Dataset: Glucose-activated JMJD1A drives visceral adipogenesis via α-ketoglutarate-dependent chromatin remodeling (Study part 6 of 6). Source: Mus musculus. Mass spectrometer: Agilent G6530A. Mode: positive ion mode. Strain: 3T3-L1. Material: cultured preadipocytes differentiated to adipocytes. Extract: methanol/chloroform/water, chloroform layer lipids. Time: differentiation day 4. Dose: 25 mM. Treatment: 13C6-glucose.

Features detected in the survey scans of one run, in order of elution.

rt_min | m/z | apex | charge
12.36 | 612.546 | 4.1e2 | -
12.36 | 317.285 | 3.0e2 | -
12.37 | 311.257 | 1.2e3 | -
12.37 | 595.560 | 8.2e2 | -
12.37 | 553.500 | 3.4e2 | -
12.37 | 602.520 | 2.6e2 | -
12.38 | 225.132 | 3.7e2 | -
12.38 | 222.111 | 2.7e2 | -
12.39 | 187.128 | 8.8e2 | -
12.39 | 780.584 | 7.6e2 | 1
12.39 | 601.513 | 3.0e2 | -
12.40 | 372.255 | 8.0e2 | -
12.40 | 766.575 | 3.5e2 | -
12.41 | 426.367 | 4.4e2 | -
12.41 | 840.646 | 4.2e2 | -
12.41 | 315.277 | 2.6e2 | -
12.42 | 401.291 | 4.2e2 | -
12.42 | 219.174 | 3.5e2 | -
12.42 | 163.133 | 3.4e2 | -
12.42 | 207.158 | 3.2e2 | -
12.42 | 329.163 | 2.8e2 | -
12.43 | 414.303 | 7.3e2 | 1
12.43 | 803.633 | 6.1e2 | -
12.43 | 102.128 | 4.5e2 | -
12.43 | 111.091 | 3.5e2 | -
12.43 | 114.105 | 2.8e2 | -
12.43 | 226.199 | 2.8e2 | -
12.43 | 762.588 | 2.7e2 | 1
12.44 | 280.159 | 4.0e2 | -
12.44 | 373.257 | 2.6e2 | -
12.44 | 742.561 | 2.5e2 | -
12.46 | 111.117 | 3.5e2 | -
12.46 | 105.069 | 3.4e2 | -
12.47 | 822.631 | 3.5e2 | -
12.47 | 237.181 | 3.4e2 | -
12.48 | 130.161 | 8.8e2 | -
12.48 | 742.573 | 2.6e2 | -
12.48 | 153.093 | 2.5e2 | -
12.49 | 365.358 | 4.7e2 | -
12.49 | 261.149 | 3.5e2 | -
